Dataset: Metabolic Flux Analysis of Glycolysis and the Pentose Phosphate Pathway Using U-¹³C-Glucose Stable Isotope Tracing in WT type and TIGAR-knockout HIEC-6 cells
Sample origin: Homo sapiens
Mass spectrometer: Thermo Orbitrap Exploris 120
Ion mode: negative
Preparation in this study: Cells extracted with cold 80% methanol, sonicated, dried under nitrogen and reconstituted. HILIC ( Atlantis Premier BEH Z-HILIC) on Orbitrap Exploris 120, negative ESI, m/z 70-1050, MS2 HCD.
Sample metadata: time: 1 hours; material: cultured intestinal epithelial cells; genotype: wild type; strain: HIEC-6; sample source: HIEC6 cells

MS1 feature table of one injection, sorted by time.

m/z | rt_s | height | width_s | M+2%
345.029 | 321 | 2.0e5 | 2 | -
356.985 | 321 | 1.6e5 | 2 | -
214.859 | 322 | 3.8e5 | 7 | -
325.025 | 322 | 1.7e5 | 2 | -
248.969 | 322 | 1.5e6 | 4 | 7
316.890 | 322 | 5.2e5 | 2 | 9
426.162 | 322 | 2.1e5 | 3 | -
117.929 | 322 | 1.6e6 | 2 | -
238.913 | 322 | 4.4e5 | 3 | -
114.949 | 322 | 2.9e5 | 10 | -
196.904 | 322 | 2.6e5 | 13 | -
247.971 | 322 | 8.8e5 | 3 | 36
114.934 | 322 | 7.7e5 | 4 | -
225.099 | 322 | 2.9e5 | 3 | -
236.015 | 322 | 2.0e5 | 4 | -
78.959 | 323 | 1.9e5 | 7 | -
117.929 | 323 | 1.6e6 | 1 | -
192.911 | 323 | 1.3e6 | 11 | -
176.895 | 323 | 1.1e6 | 2 | -
236.953 | 323 | 7.9e5 | 12 | -
304.979 | 323 | 4.7e5 | 13 | -
118.927 | 323 | 4.1e5 | 5 | -
177.903 | 323 | 3.2e5 | 12 | -
273.883 | 323 | 2.5e5 | 16 | -
240.871 | 323 | 1.7e5 | 13 | -
177.895 | 323 | 1.5e5 | 12 | -
168.989 | 323 | 2.8e5 | 3 | -
117.929 | 324 | 1.6e6 | 4 | -
196.903 | 324 | 4.9e5 | 12 | -
190.986 | 324 | 2.1e5 | 5 | -
176.895 | 324 | 8.9e5 | 5 | -
201.025 | 325 | 1.3e6 | 2 | -
203.023 | 325 | 2.1e5 | 10 | -
345.141 | 326 | 2.8e5 | 3 | -
168.989 | 326 | 3.2e5 | 6 | -
118.927 | 326 | 3.9e5 | 3 | -
218.958 | 327 | 2.7e5 | 17 | -
305.023 | 327 | 2.5e5 | 11 | -
387.026 | 327 | 1.6e5 | 10 | -
316.979 | 328 | 1.7e5 | 9 | -
223.020 | 328 | 2.0e5 | 10 | -
190.986 | 328 | 2.9e5 | 7 | -
114.934 | 328 | 6.5e5 | 10 | -
188.056 | 328 | 4.0e5 | 2 | -
174.041 | 328 | 2.8e5 | 1 | -
481.983 | 329 | 3.5e5 | 9 | -
116.972 | 329 | 3.7e5 | 2 | -
117.929 | 329 | 1.4e6 | 5 | -
399.980 | 329 | 2.1e5 | 10 | -
211.929 | 330 | 2.6e5 | 10 | -
480.985 | 330 | 2.4e5 | 9 | -
398.982 | 330 | 1.6e5 | 9 | -
317.977 | 330 | 2.4e5 | 10 | -
132.900 | 330 | 3.9e5 | 2 | -
130.051 | 330 | 3.4e5 | 2 | -
88.040 | 330 | 3.3e5 | 3 | -
114.020 | 330 | 2.9e5 | 2 | -
323.146 | 330 | 2.9e5 | 9 | -
273.966 | 330 | 2.1e5 | 2 | -
156.030 | 330 | 1.9e5 | 2 | -
320.839 | 331 | 1.8e5 | 9 | -
194.912 | 331 | 1.5e5 | 6 | -
78.959 | 331 | 2.3e5 | 5 | -
118.918 | 332 | 1.0e6 | 1 | -
99.009 | 332 | 4.9e5 | 2 | -
100.946 | 332 | 2.1e5 | 1 | -
216.945 | 332 | 8.3e5 | 2 | -
82.954 | 332 | 7.1e5 | 1 | -
98.949 | 332 | 6.3e5 | 1 | -
174.016 | 332 | 2.3e5 | 3 | -
99.926 | 332 | 3.4e5 | 2 | -
99.926 | 333 | 3.7e5 | 3 | -
732.042 | 333 | 3.4e5 | 4 | -
214.859 | 333 | 1.5e6 | 1 | -
180.900 | 333 | 1.2e6 | 1 | -
132.900 | 333 | 4.8e5 | 5 | -
645.525 | 333 | 3.9e5 | 2 | -
727.982 | 333 | 2.7e5 | 2 | -
480.184 | 333 | 2.0e5 | 4 | -
661.994 | 333 | 5.3e5 | 3 | -
494.047 | 333 | 5.0e5 | 2 | -
114.949 | 333 | 4.6e5 | 4 | -
563.069 | 333 | 4.4e5 | 2 | -
710.061 | 333 | 4.3e5 | 3 | -
273.942 | 333 | 4.1e5 | 2 | -
159.939 | 333 | 3.6e5 | 3 | -
634.034 | 333 | 2.9e5 | 2 | -
628.558 | 333 | 2.8e5 | 2 | -
656.516 | 333 | 2.7e5 | 2 | -
712.019 | 333 | 1.9e5 | 1 | -
282.038 | 333 | 1.7e5 | 3 | -
156.945 | 333 | 1.7e5 | 3 | -
330.992 | 333 | 1.7e5 | 2 | -
656.016 | 333 | 1.7e5 | 2 | -
617.111 | 333 | 1.6e5 | 2 | -
96.970 | 334 | 1.7e6 | 3 | -
179.892 | 334 | 1.6e6 | 1 | -
268.916 | 334 | 1.5e6 | 1 | -
193.903 | 334 | 1.3e6 | 1 | -
302.534 | 334 | 1.3e6 | 2 | -
178.884 | 334 | 1.2e6 | 1 | -
218.852 | 334 | 8.4e5 | 2 | -
199.851 | 334 | 8.3e5 | 2 | -
650.038 | 334 | 8.0e5 | 3 | 10
662.992 | 334 | 7.5e5 | 3 | 10
269.932 | 334 | 7.3e5 | 1 | -
611.091 | 334 | 6.8e5 | 2 | -
197.895 | 334 | 5.8e5 | 2 | -
634.533 | 334 | 5.6e5 | 2 | -
111.020 | 334 | 5.4e5 | 3 | -
197.903 | 334 | 5.0e5 | 2 | -
222.902 | 334 | 4.7e5 | 2 | -
744.996 | 334 | 4.5e5 | 3 | 24
253.915 | 334 | 4.0e5 | 1 | -
270.923 | 334 | 4.0e5 | 2 | -
743.997 | 334 | 3.6e5 | 3 | -
181.900 | 334 | 3.4e5 | 1 | -
235.905 | 334 | 3.2e5 | 1 | -
644.031 | 334 | 3.1e5 | 2 | -
358.948 | 334 | 2.9e5 | 1 | -
194.900 | 334 | 2.8e5 | 2 | -
645.024 | 334 | 2.7e5 | 2 | -
345.009 | 334 | 2.6e5 | 2 | -
316.779 | 334 | 2.4e5 | 2 | -
704.005 | 334 | 2.3e5 | 1 | -
667.507 | 334 | 2.2e5 | 2 | -
684.051 | 334 | 1.8e5 | 1 | -
198.893 | 334 | 1.7e5 | 1 | -
289.937 | 334 | 1.6e5 | 1 | -
203.082 | 334 | 1.6e5 | 2 | -
346.893 | 334 | 1.6e5 | 1 | -
349.903 | 334 | 1.2e6 | 1 | -
78.959 | 334 | 9.4e5 | 2 | -
135.895 | 334 | 8.9e5 | 8 | 39
203.087 | 334 | 7.8e5 | 2 | -
172.001 | 334 | 5.8e5 | 2 | -
639.047 | 334 | 3.9e5 | 2 | -
634.076 | 334 | 3.7e5 | 2 | 20
164.905 | 334 | 2.5e5 | 2 | -
215.859 | 334 | 2.0e5 | 2 | -
646.024 | 334 | 1.9e5 | 2 | -
726.034 | 334 | 1.9e5 | 2 | -
823.046 | 334 | 1.7e5 | 2 | -
96.970 | 334 | 1.6e6 | 1 | -
399.974 | 334 | 7.2e5 | 1 | -
801.064 | 334 | 2.7e5 | 2 | -
85.004 | 334 | 1.8e5 | 25 | -
200.851 | 334 | 1.8e5 | 2 | -
748.016 | 334 | 1.6e5 | 3 | -
316.890 | 335 | 2.3e5 | 4 | -
272.883 | 335 | 1.5e6 | 4 | -
300.049 | 335 | 6.4e5 | 3 | -
117.929 | 336 | 1.4e6 | 2 | -
114.934 | 336 | 6.4e5 | 3 | -
118.927 | 336 | 3.4e5 | 6 | -
273.883 | 336 | 3.1e5 | 4 | -
196.910 | 336 | 2.8e5 | 5 | -
238.969 | 336 | 2.4e5 | 17 | -
236.971 | 336 | 1.5e6 | 19 | -
274.104 | 336 | 2.4e5 | 2 | -
211.929 | 336 | 2.2e5 | 4 | -
399.980 | 337 | 1.9e5 | 3 | -
480.985 | 337 | 1.8e5 | 4 | -
190.986 | 337 | 2.6e5 | 7 | -
305.023 | 337 | 1.9e5 | 4 | -
481.983 | 337 | 2.6e5 | 4 | -
174.041 | 337 | 1.7e5 | 2 | -
117.929 | 338 | 1.4e6 | 2 | -
191.984 | 338 | 7.0e5 | 6 | -
317.977 | 338 | 2.4e5 | 4 | -
158.939 | 338 | 1.0e6 | 1 | -
180.842 | 338 | 1.7e5 | 3 | -
282.958 | 338 | 1.7e5 | 5 | -
214.859 | 339 | 1.3e6 | 1 | -
218.852 | 339 | 6.2e5 | 1 | -
199.851 | 339 | 5.7e5 | 1 | -
469.800 | 339 | 9.9e5 | 10 | -
213.908 | 339 | 9.0e5 | 2 | -
333.059 | 339 | 7.8e5 | 2 | -
567.777 | 339 | 5.5e5 | 1 | -
196.904 | 339 | 3.9e5 | 5 | -
265.148 | 339 | 2.5e5 | 1 | -
120.032 | 339 | 2.4e5 | 128 | -
133.014 | 339 | 1.5e5 | 1 | -
349.841 | 339 | 1.2e6 | 7 | -
196.889 | 339 | 1.0e6 | 3 | -
202.969 | 339 | 5.3e5 | 2 | -
254.913 | 339 | 4.7e5 | 1 | -
251.864 | 339 | 2.5e5 | 7 | -
470.797 | 339 | 2.1e5 | 4 | -
426.013 | 339 | 2.1e5 | 1 | -
196.924 | 339 | 1.8e5 | 7 | -
252.862 | 339 | 1.5e5 | 2 | -
201.071 | 339 | 1.5e6 | 1 | -
446.820 | 339 | 1.5e6 | 7 | -
267.962 | 339 | 3.2e5 | 8 | -
233.854 | 339 | 1.7e5 | 3 | -
214.906 | 339 | 1.6e5 | 1 | -
348.843 | 340 | 1.2e6 | 6 | -
412.882 | 340 | 1.1e6 | 7 | -
586.854 | 340 | 8.7e5 | 3 | -
416.843 | 340 | 6.0e5 | 5 | -
202.932 | 340 | 4.8e5 | 5 | -
330.879 | 340 | 3.9e5 | 4 | -
274.867 | 340 | 1.7e5 | 7 | -
296.895 | 340 | 7.3e5 | 5 | -
250.866 | 340 | 4.0e5 | 9 | -
169.985 | 340 | 2.6e5 | 8 | -
544.797 | 340 | 2.4e5 | 2 | -
534.805 | 340 | 5.8e5 | 2 | -
160.930 | 340 | 4.2e5 | 4 | -
331.830 | 340 | 4.0e5 | 7 | -
259.858 | 340 | 3.3e5 | 7 | -
782.808 | 340 | 2.6e5 | 3 | -
182.997 | 340 | 2.2e5 | 2 | -
521.984 | 340 | 2.1e5 | 4 | -
488.877 | 341 | 1.1e6 | 4 | -
412.870 | 341 | 4.7e5 | 5 | -
654.764 | 341 | 2.8e5 | 5 | -
330.833 | 341 | 2.7e5 | 4 | -
642.774 | 341 | 1.8e5 | 2 | -
317.869 | 341 | 1.6e5 | 6 | -
448.815 | 341 | 6.1e5 | 7 | -
606.832 | 341 | 2.5e5 | 4 | -
634.745 | 341 | 2.3e5 | 2 | -
420.868 | 341 | 1.6e5 | 2 | -
398.886 | 341 | 1.2e6 | 5 | -
350.839 | 341 | 5.9e5 | 7 | -
429.807 | 341 | 2.4e5 | 4 | -
608.836 | 341 | 2.3e5 | 5 | -
300.866 | 341 | 1.6e5 | 6 | -
436.828 | 341 | 1.7e6 | 4 | -
510.859 | 341 | 3.7e5 | 4 | -
298.858 | 342 | 5.0e5 | 3 | -
556.787 | 342 | 3.2e5 | 5 | -
667.717 | 342 | 3.2e5 | 4 | -
176.944 | 342 | 3.1e5 | 4 | -
706.813 | 342 | 3.0e5 | 3 | -
374.911 | 342 | 2.6e5 | 7 | -
199.899 | 342 | 2.4e5 | 7 | -
259.851 | 342 | 1.8e5 | 4 | -
279.949 | 342 | 1.8e5 | 5 | -
188.953 | 342 | 1.7e5 | 3 | -
684.831 | 342 | 4.2e5 | 3 | -
397.890 | 342 | 4.2e5 | 5 | -
804.790 | 342 | 1.8e5 | 2 | -
258.851 | 342 | 1.1e6 | 6 | -
610.799 | 342 | 3.8e5 | 5 | -
300.909 | 342 | 2.1e5 | 3 | -
260.939 | 342 | 4.5e5 | 5 | -
732.722 | 342 | 2.2e5 | 5 | -
356.862 | 342 | 1.6e5 | 2 | -
237.902 | 342 | 1.5e5 | 3 | -
174.947 | 343 | 6.5e5 | 6 | -
318.920 | 343 | 3.7e5 | 5 | -
554.779 | 343 | 2.5e5 | 5 | -
458.810 | 343 | 1.9e5 | 5 | -
676.746 | 343 | 1.8e5 | 3 | -
169.918 | 343 | 1.7e5 | 4 | -
216.932 | 343 | 1.7e5 | 5 | -
176.890 | 343 | 1.3e6 | 7 | -
254.913 | 343 | 6.8e5 | 3 | -
232.902 | 343 | 3.0e5 | 6 | -
234.029 | 343 | 2.7e5 | 2 | -
220.931 | 343 | 1.9e5 | 3 | -
585.077 | 343 | 1.9e5 | 2 | -
296.869 | 343 | 1.5e5 | 4 | -
750.777 | 343 | 1.5e5 | 4 | -
434.864 | 343 | 8.8e5 | 9 | -
762.732 | 343 | 1.7e5 | 4 | -
402.995 | 344 | 3.4e5 | 2 | -
233.853 | 344 | 1.7e5 | 1 | -
336.887 | 344 | 9.6e5 | 9 | -
134.895 | 344 | 8.5e5 | 1 | -
535.037 | 344 | 7.5e5 | 2 | -
532.841 | 344 | 6.5e5 | 8 | -
152.986 | 344 | 4.9e5 | 2 | -
664.756 | 344 | 3.1e5 | 8 | -
232.013 | 344 | 1.8e5 | 2 | -
168.921 | 344 | 3.0e5 | 16 | -
252.862 | 344 | 1.8e5 | 7 | -
229.012 | 344 | 1.6e5 | 3 | -
613.140 | 345 | 1.2e6 | 2 | -
180.883 | 345 | 6.8e5 | 8 | -
180.900 | 345 | 4.7e5 | 6 | -
728.795 | 345 | 2.4e5 | 7 | -
616.150 | 345 | 6.8e5 | 2 | -
388.065 | 345 | 6.0e5 | 2 | -
318.877 | 345 | 5.2e5 | 13 | -
566.779 | 345 | 3.8e5 | 7 | -
630.818 | 345 | 3.1e5 | 8 | -
290.088 | 345 | 2.7e5 | 2 | -
652.800 | 345 | 2.5e5 | 7 | -
686.738 | 345 | 1.6e5 | 4 | -
134.895 | 345 | 1.6e6 | 1 | -
468.802 | 345 | 4.3e5 | 7 | -
391.075 | 345 | 3.2e5 | 2 | -
117.929 | 345 | 2.2e5 | 3 | -
322.045 | 345 | 1.9e5 | 2 | -
336.973 | 345 | 1.8e5 | 3 | -
378.875 | 345 | 1.6e5 | 5 | -
202.969 | 345 | 1.6e5 | 5 | -
96.960 | 345 | 1.1e6 | 3 | -
236.044 | 345 | 4.2e5 | 2 | -
265.148 | 345 | 3.0e5 | 5 | -
335.970 | 346 | 1.9e5 | 1 | -
568.774 | 346 | 1.6e5 | 5 | -
217.854 | 346 | 1.5e6 | 2 | -
589.759 | 346 | 2.9e5 | 7 | -
96.960 | 346 | 1.1e6 | 1 | -
212.910 | 346 | 4.5e5 | 6 | -
354.839 | 346 | 4.3e5 | 5 | -
88.040 | 346 | 2.1e5 | 11 | -
141.017 | 347 | 8.6e5 | 8 | -
456.846 | 347 | 3.4e5 | 4 | -
554.823 | 347 | 2.9e5 | 7 | -
336.828 | 347 | 2.8e5 | 5 | -
247.032 | 347 | 2.5e5 | 2 | -
130.087 | 347 | 2.4e5 | 23 | -
588.761 | 347 | 2.2e5 | 6 | -
400.979 | 347 | 2.0e5 | 2 | -
360.971 | 347 | 1.7e5 | 5 | -
687.736 | 347 | 1.6e5 | 4 | -
262.815 | 347 | 2.7e5 | 4 | -
569.052 | 347 | 1.5e6 | 2 | -
563.032 | 347 | 9.8e5 | 2 | -
691.027 | 347 | 8.6e5 | 2 | -
567.037 | 347 | 3.7e5 | 2 | -
587.030 | 347 | 2.4e5 | 2 | -
561.016 | 347 | 2.3e5 | 2 | -
241.012 | 347 | 2.1e5 | 2 | -
323.029 | 347 | 2.1e5 | 2 | -
823.940 | 347 | 1.6e5 | 2 | -
438.914 | 347 | 1.6e5 | 5 | -
570.065 | 348 | 1.2e6 | 2 | -
168.981 | 348 | 7.1e5 | 2 | -
576.085 | 348 | 5.6e5 | 2 | -
685.007 | 348 | 5.1e5 | 2 | -
191.984 | 348 | 4.5e5 | 6 | -
593.050 | 348 | 4.5e5 | 2 | -
670.993 | 348 | 2.4e5 | 2 | -
89.024 | 348 | 1.9e5 | 34 | -
214.906 | 348 | 1.7e5 | 8 | -
276.815 | 348 | 7.0e5 | 3 | -
299.819 | 348 | 2.4e5 | 4 | -
99.926 | 348 | 2.2e5 | 2 | -
339.992 | 348 | 1.6e5 | 9 | -
664.973 | 348 | 1.6e5 | 2 | -
210.029 | 348 | 7.2e5 | 1 | -
272.926 | 348 | 1.6e5 | 3 | -
210.008 | 348 | 1.7e6 | 1 | -
196.890 | 349 | 4.8e5 | 4 | -
166.018 | 349 | 3.5e5 | 1 | -
179.892 | 349 | 2.2e5 | 5 | -
377.034 | 349 | 1.8e5 | 2 | -
217.083 | 349 | 1.7e5 | 2 | -
582.859 | 349 | 1.6e5 | 3 | -
271.926 | 349 | 1.1e6 | 4 | -
120.981 | 349 | 3.1e5 | 2 | -
362.952 | 349 | 2.7e5 | 2 | -
409.954 | 349 | 1.6e5 | 1 | -
210.029 | 349 | 1.7e6 | 2 | -
265.043 | 349 | 1.2e6 | 2 | -
345.009 | 349 | 1.1e6 | 11 | -
158.939 | 349 | 8.8e5 | 4 | -
421.064 | 349 | 7.7e5 | 2 | -
192.018 | 349 | 5.1e5 | 2 | -
195.992 | 349 | 5.1e5 | 5 | -
329.987 | 349 | 5.1e5 | 2 | -
308.005 | 349 | 4.7e5 | 2 | -
427.964 | 349 | 4.1e5 | 3 | -
541.023 | 349 | 3.8e5 | 2 | -
289.995 | 349 | 3.3e5 | 1 | -
519.041 | 349 | 3.2e5 | 2 | -
193.026 | 349 | 3.1e5 | 3 | -
80.965 | 349 | 3.0e5 | 2 | -
309.954 | 349 | 2.9e5 | 2 | -
639.000 | 349 | 2.7e5 | 2 | -
363.925 | 349 | 2.5e5 | 2 | -
405.982 | 349 | 2.4e5 | 2 | -
302.940 | 349 | 2.2e5 | 4 | -
266.946 | 349 | 2.2e5 | 2 | -
363.020 | 349 | 1.7e5 | 2 | -
632.100 | 349 | 1.5e5 | 1 | -
758.959 | 349 | 1.5e5 | 1 | -
166.018 | 349 | 6.8e5 | 1 | -
232.010 | 349 | 2.3e5 | 2 | -
265.948 | 349 | 1.9e5 | 2 | -
363.964 | 349 | 1.7e5 | 2 | -
443.046 | 349 | 1.5e5 | 1 | -
191.020 | 350 | 5.3e5 | 3 | -
117.929 | 350 | 4.8e5 | 4 | -
358.948 | 350 | 3.6e5 | 2 | -
547.923 | 350 | 1.9e5 | 3 | -
199.851 | 350 | 8.9e5 | 4 | -
158.939 | 350 | 7.9e5 | 4 | -
318.868 | 350 | 1.6e5 | 10 | -
135.895 | 350 | 4.5e5 | 5 | -
190.986 | 351 | 2.5e5 | 9 | -
194.947 | 351 | 1.3e6 | 3 | -
